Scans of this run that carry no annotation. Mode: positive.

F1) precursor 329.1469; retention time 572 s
90.9469; 290
117.0396; 120
137.0354; 179
140.0611; 169
177.1122; 143
180.0552; 140
183.0480; 153
191.0209; 133
193.0599; 137
197.0656; 137
245.0928; 185
255.1005; 172
255.1211; 153
271.1063; 150
312.3207; 163
327.1258; 559
327.1726; 182
329.1503; 999

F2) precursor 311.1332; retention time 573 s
82.9144; 173
107.9428; 108
111.0899; 80
123.0172; 93
137.0396; 139
138.0428; 128
181.0661; 337
183.0421; 128
184.8731; 137
191.0886; 87
221.0996; 100
251.0760; 82
251.1142; 122
252.1227; 97
253.1258; 129
309.1210; 581
309.1486; 525
311.1378; 999

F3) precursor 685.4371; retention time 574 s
80.9155; 80
144.0245; 86
165.9265; 90
181.0440; 84
181.0771; 108
182.8819; 98
196.8576; 94
227.9336; 78
261.0276; 129
301.0851; 78
388.1943; 80
393.2439; 123
432.9767; 92
501.3858; 88
569.2582; 82
683.3529; 92
683.5842; 84
685.4393; 999

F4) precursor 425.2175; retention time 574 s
80.9180; 224
123.0169; 162
132.9641; 230
137.0722; 162
177.0762; 218
207.1174; 168
211.0896; 165
259.0403; 162
289.0881; 218
307.1407; 177
309.1195; 159
333.1573; 184
365.1269; 177
365.1504; 230
365.1841; 193
371.1530; 156
423.1985; 999
425.2153; 619

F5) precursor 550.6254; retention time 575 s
123.0131; 13
153.0359; 11
155.0409; 10
179.0832; 13
181.0652; 18
216.9091; 23
225.0957; 12
287.1082; 11
295.1421; 22
298.2854; 13
298.3356; 62
299.3411; 20
381.3112; 12
417.1647; 10
493.3055; 14
547.4134; 14
548.6003; 11
550.6275; 999

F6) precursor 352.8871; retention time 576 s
76.9749; 170
80.9174; 389
90.9493; 225
123.0172; 242
137.0342; 256
148.9665; 194
181.0656; 314
214.9558; 167
226.9377; 355
237.0973; 249
291.1432; 208
293.1214; 225
295.1424; 205
298.1226; 249
308.8893; 164
351.1331; 273
351.1721; 999
351.2085; 528

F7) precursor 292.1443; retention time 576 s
80.9175; 622
82.9156; 204
97.0356; 296
107.9382; 326
121.0373; 296
122.0682; 367
123.0564; 469
146.9779; 296
153.0347; 428
165.0898; 316
175.0122; 489
179.0516; 591
193.0803; 510
203.0898; 347
219.1156; 357
233.1137; 999
235.0730; 581
274.1704; 306

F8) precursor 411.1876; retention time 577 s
80.9173; 342
132.9648; 281
137.0709; 173
179.0529; 186
193.0640; 210
221.1026; 166
223.0763; 152
249.1363; 254
274.1353; 159
293.1230; 213
293.1593; 207
337.1505; 190
341.1491; 217
357.1315; 159
409.1346; 257
409.1694; 369
409.2147; 999
411.1875; 657

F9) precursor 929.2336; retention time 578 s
143.0815; 138
237.0188; 145
266.9877; 138
297.1242; 283
299.0478; 131
330.1469; 141
355.0593; 233
356.0661; 164
369.1461; 141
415.1089; 131
484.2514; 135
540.2355; 131
839.3168; 131
925.4137; 214
925.7568; 148
927.2228; 155
927.4809; 131
929.2373; 999

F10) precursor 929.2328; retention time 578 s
132.9646; 51
176.8659; 56
184.8682; 65
207.0269; 81
222.1091; 66
266.9837; 59
281.0360; 72
336.1470; 67
355.0598; 84
356.0635; 55
371.0974; 67
373.0854; 51
430.0912; 53
447.1123; 121
553.2618; 53
759.1699; 53
925.7642; 60
929.2288; 999

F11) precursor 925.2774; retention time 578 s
207.0107; 288
223.0436; 368
225.0225; 254
281.0396; 432
283.0361; 212
284.9962; 517
299.0489; 339
324.1501; 318
355.0608; 999
356.0627; 677
359.0206; 250
371.0952; 792
429.0781; 703
431.0857; 309
445.1074; 576
446.1172; 241
447.1071; 229
755.9955; 212

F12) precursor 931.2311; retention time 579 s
356.0656; 42
417.3393; 51
928.5558; 47
929.2294; 999
931.2338; 760

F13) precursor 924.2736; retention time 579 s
123.0171; 189
191.0173; 196
207.0152; 241
266.9850; 327
281.0371; 265
299.0510; 323
341.0061; 363
342.0090; 155
355.0617; 999
356.0677; 163
357.0654; 249
371.0913; 433
373.0865; 272
429.0801; 347
445.1179; 418
446.1224; 165
505.1280; 175
651.1532; 205

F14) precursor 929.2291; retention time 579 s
149.0206; 51
207.0137; 52
251.1093; 47
281.0361; 45
283.0350; 46
355.0597; 129
357.0542; 52
359.0170; 42
371.0981; 68
372.0948; 107
373.0918; 101
431.0845; 43
445.1219; 81
446.1153; 64
541.3004; 42
925.4197; 50
927.2825; 45
929.2286; 999

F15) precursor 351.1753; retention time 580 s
80.9159; 299
90.9463; 462
145.0770; 292
156.9656; 299
165.0356; 265
179.0520; 299
181.0615; 245
209.0574; 489
222.1073; 421
226.9340; 421
265.1245; 252
268.0544; 320
293.1202; 999
295.1955; 340
309.0895; 265
331.1442; 476
349.1485; 938
349.1876; 979

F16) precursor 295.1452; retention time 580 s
90.9455; 649
123.0197; 207
133.0425; 226
135.0933; 180
137.0323; 281
148.0232; 226
158.9443; 654
177.0706; 263
207.0775; 189
221.0999; 198
226.9344; 557
235.1153; 203
237.0977; 999
237.1335; 308
254.2712; 226
267.0668; 281
293.1221; 331
293.1628; 286

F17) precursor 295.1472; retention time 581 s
90.9460; 211
122.0112; 241
123.0149; 241
148.9975; 247
158.9480; 752
177.0695; 439
178.0728; 566
181.0710; 229
195.0486; 229
221.1017; 283
223.0828; 367
235.0436; 241
235.1174; 722
237.0988; 969
259.1106; 283
293.1212; 999
293.1574; 247
293.1882; 752

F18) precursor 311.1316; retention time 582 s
80.9182; 196
97.0719; 218
102.0647; 148
123.0154; 210
161.0774; 137
179.0467; 160
183.0448; 258
193.0559; 134
195.0863; 129
221.1010; 218
235.1138; 118
237.0981; 148
253.1183; 129
267.0012; 129
268.2971; 129
309.1263; 288
309.1523; 210
311.1322; 999

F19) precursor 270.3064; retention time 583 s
82.9162; 48
86.0739; 55
90.9473; 52
123.0159; 154
144.9815; 26
165.0670; 33
179.0887; 46
181.0633; 84
184.9667; 39
186.2020; 75
187.2086; 67
192.1295; 33
197.0627; 90
212.9774; 49
231.1174; 61
253.1836; 49
255.0882; 35
270.3029; 999

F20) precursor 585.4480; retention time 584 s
82.9176; 227
162.9774; 161
181.0628; 220
190.8764; 151
197.0625; 216
209.0632; 158
216.9052; 268
275.0655; 216
343.1639; 158
379.1886; 179
419.2256; 161
442.1133; 161
518.9807; 233
527.3566; 155
542.0733; 158
583.2640; 343
583.4709; 295
585.4479; 999

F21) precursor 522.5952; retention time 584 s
107.9399; 77
123.0176; 113
143.0305; 71
170.9429; 64
219.0804; 84
237.1364; 92
251.1162; 65
270.2982; 113
285.1233; 108
295.1432; 89
313.0757; 75
326.8639; 89
349.1581; 64
361.1478; 68
465.2437; 65
485.3488; 85
520.2867; 89
522.5940; 999

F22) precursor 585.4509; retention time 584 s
135.0590; 487
149.0422; 602
181.0661; 500
184.8817; 512
197.0616; 500
218.9144; 563
219.0106; 500
223.0770; 999
224.0220; 474
237.0965; 628
239.1052; 474
313.1249; 461
455.2844; 551
531.2408; 551
546.9852; 589
550.4590; 692
565.4016; 538
583.2935; 845

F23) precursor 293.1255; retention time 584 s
82.9116; 106
90.9464; 316
123.0157; 98
124.0610; 313
137.0318; 101
148.9655; 136
158.9442; 474
177.0667; 204
195.0820; 112
208.8704; 128
209.0972; 109
226.9351; 191
235.0795; 98
237.0670; 133
237.0958; 229
237.1326; 128
291.1458; 169
293.1266; 999

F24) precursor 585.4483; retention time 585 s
90.9484; 184
123.0172; 83
134.9814; 70
169.0617; 101
181.0633; 88
273.1280; 71
295.1022; 146
312.1818; 66
325.1175; 78
325.1661; 66
330.1593; 74
397.1849; 97
418.1176; 71
426.3003; 68
583.2623; 121
583.3036; 340
583.3464; 157
585.4512; 999

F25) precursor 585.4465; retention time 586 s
80.9193; 88
123.0156; 72
165.0732; 51
179.0878; 61
180.0575; 39
183.0437; 38
196.9742; 39
207.0815; 39
221.1022; 34
226.9364; 56
329.1494; 85
345.1497; 38
395.1653; 36
520.9778; 37
525.2429; 36
583.2681; 106
583.2936; 115
585.4453; 999

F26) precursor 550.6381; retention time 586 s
80.9180; 488
123.0126; 310
163.0522; 216
181.0638; 352
205.0726; 244
216.9078; 225
223.0764; 230
237.0916; 291
294.1449; 230
298.3342; 999
299.3377; 375
301.1255; 286
351.1381; 300
377.2056; 258
436.2476; 286
485.8712; 225
493.3762; 244
512.9944; 253

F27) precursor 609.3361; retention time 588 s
211.0734; 101
242.2446; 76
245.0970; 69
250.1002; 76
266.1101; 71
294.9289; 79
295.1389; 100
311.1036; 69
337.1596; 69
350.1515; 110
351.1378; 84
389.0940; 79
403.8409; 67
413.1739; 71
427.2231; 81
437.1843; 147
607.3111; 111
609.3390; 999

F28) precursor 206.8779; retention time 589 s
80.9177; 999
83.0280; 158
107.0311; 100
120.9544; 60
123.0206; 182
124.0619; 134
148.0627; 351
148.9588; 153
150.0432; 69
165.0926; 540
166.0775; 141
167.1093; 84
188.1222; 72

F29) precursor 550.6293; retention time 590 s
80.9180; 16
175.9865; 11
194.0723; 11
228.0499; 12
233.1310; 20
242.8406; 13
247.1970; 13
298.3382; 123
299.3371; 17
300.3428; 15
335.9780; 14
390.9601; 11
419.8992; 13
423.1774; 12
534.7198; 16
547.3970; 14
548.4332; 16
550.6300; 999

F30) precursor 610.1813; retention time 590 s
139.0493; 491
163.0590; 429
206.8797; 456
207.0880; 719
238.0966; 500
323.1325; 736
333.2016; 447
351.1700; 561
353.1865; 508
355.0624; 780
356.0588; 622
387.1985; 447
607.2576; 526
607.3092; 999
607.3481; 491
607.4020; 710
608.3638; 456
610.1807; 903

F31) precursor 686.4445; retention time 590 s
80.9174; 557
140.9509; 297
164.0984; 260
223.0818; 285
279.1446; 339
285.7957; 297
294.9276; 285
295.1399; 333
330.1591; 291
337.1521; 321
343.1115; 345
369.1725; 394
377.2656; 266
616.9512; 303
683.3610; 388
683.5524; 333
683.6272; 315
686.4343; 999

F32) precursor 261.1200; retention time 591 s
80.9118; 20
90.9479; 85
107.9369; 19
118.9799; 23
123.0160; 35
134.9809; 28
149.0017; 25
156.0526; 29
162.9214; 22
176.9967; 25
191.0403; 21
203.0196; 34
204.0436; 25
205.0297; 58
205.0679; 45
222.0641; 28
245.1375; 30
261.1163; 999

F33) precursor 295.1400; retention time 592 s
90.9470; 285
123.0151; 143
124.9986; 43
137.0290; 51
158.9433; 144
163.0536; 56
177.0712; 49
179.0826; 59
182.0704; 47
195.0850; 44
223.0794; 54
226.9332; 104
227.9373; 61
235.1199; 119
237.0941; 261
293.1270; 196
293.1949; 76
295.1402; 999

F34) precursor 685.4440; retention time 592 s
82.9164; 54
104.9660; 50
106.9385; 53
123.0197; 80
135.0145; 47
181.0531; 46
182.9772; 46
209.0620; 60
266.9763; 52
373.1227; 51
530.9861; 51
620.5300; 58
642.1239; 50
683.2484; 47
683.3237; 103
683.3570; 75
683.4300; 107
685.4374; 999

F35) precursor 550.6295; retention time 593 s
90.9462; 13
107.9388; 12
158.9437; 13
159.0178; 13
179.0498; 25
195.0843; 13
202.1054; 13
253.0907; 13
265.0894; 12
266.0689; 19
278.1310; 13
283.0984; 14
296.3180; 26
297.1172; 14
298.3335; 131
383.1826; 19
464.5129; 13
550.6269; 999

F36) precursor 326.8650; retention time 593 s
80.9172; 234
82.9178; 250
90.9485; 842
95.0224; 472
120.9665; 244
123.0133; 255
137.0348; 320
158.9414; 581
167.0872; 353
189.0280; 369
197.0594; 516
255.1036; 423
266.9673; 271
267.1129; 255
279.9009; 288
291.0941; 310
325.1535; 999
325.1819; 738

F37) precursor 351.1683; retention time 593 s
90.9472; 140
123.0164; 265
158.9410; 117
165.9975; 98
179.0507; 171
181.0638; 115
193.0714; 115
221.0988; 102
237.0953; 88
245.0259; 85
253.0512; 90
283.1013; 177
291.1441; 271
293.1222; 125
349.1230; 123
349.1489; 163
349.1810; 217
351.1671; 999

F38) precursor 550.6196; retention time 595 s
80.9166; 28
90.9490; 18
148.9638; 16
157.0698; 12
231.9103; 13
253.9923; 14
291.1404; 12
293.1210; 12
298.3358; 118
299.3350; 38
344.9614; 12
355.0468; 13
357.1335; 13
383.0516; 13
423.1998; 18
516.2965; 19
547.3043; 26
550.6264; 999

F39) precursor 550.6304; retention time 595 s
82.9170; 13
85.0753; 9
96.9999; 10
123.0142; 15
169.0342; 10
194.0725; 11
205.0307; 10
231.0484; 11
237.0929; 15
239.1057; 11
263.0801; 10
279.1147; 10
298.3327; 71
299.3385; 27
325.1089; 14
333.1543; 10
363.1634; 10
550.6263; 999

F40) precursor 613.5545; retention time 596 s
122.0731; 102
177.0329; 133
209.0612; 133
222.9616; 111
224.0831; 102
240.9930; 121
269.1168; 140
287.0046; 123
329.1505; 116
354.1879; 102
407.3063; 109
482.9981; 121
610.2731; 109
610.3364; 334
611.3113; 177
611.3575; 135
611.4012; 174
613.5542; 999

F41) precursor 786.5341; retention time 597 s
122.0733; 406
124.0618; 999
125.0660; 146
231.0842; 100
250.1761; 138
254.9855; 109
268.1389; 102
401.1570; 135
413.1877; 109
439.2191; 142
495.2612; 120
551.3254; 191
635.1714; 122
663.4512; 129
705.5232; 98
740.3004; 102
747.0241; 115
783.5866; 107

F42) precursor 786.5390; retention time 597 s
77.9380; 168
122.0718; 925
124.0620; 999
195.0764; 180
226.9370; 164
235.0858; 161
237.0930; 326
327.0649; 174
329.1610; 158
485.2625; 155
607.3781; 190
608.4011; 239
663.4452; 728
664.4579; 197
665.4655; 210
783.6517; 206
784.6725; 210
784.7356; 203

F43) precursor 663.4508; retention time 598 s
107.9405; 93
158.9441; 105
169.9916; 94
211.0774; 96
216.9069; 94
251.0316; 169
253.1213; 89
307.0976; 101
327.0659; 230
365.1846; 127
383.1337; 384
439.1975; 382
495.2596; 367
497.2713; 131
551.3277; 344
607.3895; 230
661.3043; 100
663.4567; 999

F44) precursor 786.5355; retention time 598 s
80.9154; 51
122.0715; 510
123.0164; 60
124.0623; 999
125.0648; 46
216.9069; 70
218.9023; 61
439.1917; 73
441.2082; 65
495.2645; 53
496.2560; 54
551.3250; 194
607.3950; 116
608.3918; 85
663.4545; 200
664.4586; 93
665.4619; 54
742.9619; 54

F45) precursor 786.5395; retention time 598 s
122.0703; 967
123.0710; 81
124.0616; 999
125.0654; 176
297.1318; 54
327.0686; 128
383.1279; 102
439.1957; 153
444.2216; 64
495.2590; 202
551.3169; 145
607.3895; 147
608.3924; 99
609.4122; 65
663.4579; 621
664.4644; 202
783.7534; 84
786.5355; 66

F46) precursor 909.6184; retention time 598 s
124.0631; 313
125.0607; 56
191.0122; 55
216.9023; 57
219.0825; 44
247.1510; 999
248.1563; 165
251.1082; 61
296.1512; 45
345.1460; 54
503.8172; 44
549.3696; 52
685.4679; 53
686.4428; 83
801.1353; 52
907.0024; 52
907.2025; 50
907.5140; 48

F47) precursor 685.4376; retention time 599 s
685.4379; 999

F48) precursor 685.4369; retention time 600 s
685.4366; 999

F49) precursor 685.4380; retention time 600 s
685.4372; 999

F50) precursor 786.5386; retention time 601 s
122.0716; 464
123.0773; 90
124.0617; 999
132.9639; 76
237.0962; 71
336.9215; 64
351.1688; 61
383.1343; 80
429.1904; 60
439.1990; 64
495.2674; 272
551.3252; 64
607.3946; 76
663.4534; 198
664.4598; 331
665.4590; 105
783.3823; 57
786.5276; 69

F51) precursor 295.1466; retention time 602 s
90.9479; 999
123.0163; 276
137.0302; 92
158.9420; 587
160.9474; 144
177.0702; 110
179.0462; 118
179.0850; 174
181.0663; 282
195.0831; 188
226.9347; 469
237.0910; 268
248.1421; 86
254.9758; 200
259.0369; 86
293.1263; 378
293.1584; 276
293.1945; 134

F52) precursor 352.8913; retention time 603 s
82.9139; 127
123.0134; 163
140.9673; 138
158.9438; 236
184.9610; 177
195.0890; 115
215.0199; 121
216.9034; 293
218.1073; 115
223.0865; 135
237.0574; 113
265.1029; 141
292.1732; 141
293.1213; 394
293.1663; 118
337.1625; 115
351.1661; 999
351.2087; 304

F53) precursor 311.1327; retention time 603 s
82.9155; 80
95.0420; 75
114.0643; 80
116.0509; 100
123.0210; 177
124.0169; 116
164.0417; 75
178.0773; 84
193.0793; 122
237.0950; 243
239.1156; 154
249.1034; 79
251.0972; 82
253.0901; 77
309.1186; 361
309.1508; 134
309.1938; 88
311.1360; 999

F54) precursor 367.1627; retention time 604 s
80.9167; 116
123.0195; 251
137.0327; 100
137.0434; 102
179.0485; 114
181.0641; 158
198.9779; 107
223.0812; 109
237.0948; 242
295.1181; 105
295.1432; 120
309.1249; 94
309.1603; 111
365.1377; 323
365.1808; 450
365.2214; 104
365.2597; 100
367.1674; 999

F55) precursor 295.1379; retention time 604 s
90.9498; 394
120.9650; 96
123.0169; 222
137.0343; 216
158.9430; 691
165.0746; 105
179.0462; 141
222.1032; 88
226.9344; 314
233.0989; 141
235.0765; 92
235.1173; 88
237.0922; 293
238.1065; 90
259.1093; 92
293.1293; 250
293.2040; 88
295.1421; 999

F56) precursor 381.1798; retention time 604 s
80.9160; 90
102.0357; 98
107.9380; 94
123.0160; 94
156.0005; 87
161.0741; 83
209.0656; 175
210.0620; 126
211.0755; 136
221.1026; 122
252.0770; 110
308.1394; 100
313.1458; 90
319.1414; 151
325.1527; 106
363.3214; 96
379.1790; 273
381.1836; 999

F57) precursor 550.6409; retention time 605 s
121.0369; 116
137.0376; 246
191.0559; 130
217.1057; 107
226.9344; 109
243.0175; 107
247.7544; 114
298.3365; 999
299.3344; 157
309.1205; 144
311.1177; 123
333.0312; 109
335.1675; 141
380.1720; 116
413.1772; 153
483.2660; 162
492.2389; 114
547.3278; 114

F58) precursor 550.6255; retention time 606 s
80.9175; 25
128.9296; 12
133.9560; 10
181.0649; 14
195.0751; 16
237.0957; 17
247.0772; 11
275.1183; 10
298.3347; 116
299.3367; 26
323.1363; 11
413.1680; 10
486.3840; 11
513.2059; 11
547.3929; 10
548.3080; 10
548.3400; 11
550.6281; 999

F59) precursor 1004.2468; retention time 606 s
185.8745; 239
281.0395; 211
297.0144; 192
337.2188; 188
338.9335; 188
345.1523; 319
347.1234; 192
357.0544; 206
371.0963; 253
379.1318; 188
420.9313; 216
429.0804; 235
447.1183; 206
503.1073; 197
517.2700; 197
690.9980; 188
914.9932; 192
1004.2486; 999

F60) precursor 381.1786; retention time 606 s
123.0172; 102
137.0379; 115
142.9181; 104
164.0600; 115
181.0662; 163
195.0848; 97
223.0729; 97
243.9341; 159
265.0889; 123
293.1587; 134
315.1829; 108
321.1595; 93
323.1393; 113
340.9552; 106
379.1662; 388
379.2060; 199
379.2359; 95
381.1789; 999

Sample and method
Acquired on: maXis
Run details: run type: blank
Project: 20200205 FecalKit LCMS Evaluation
MassIVE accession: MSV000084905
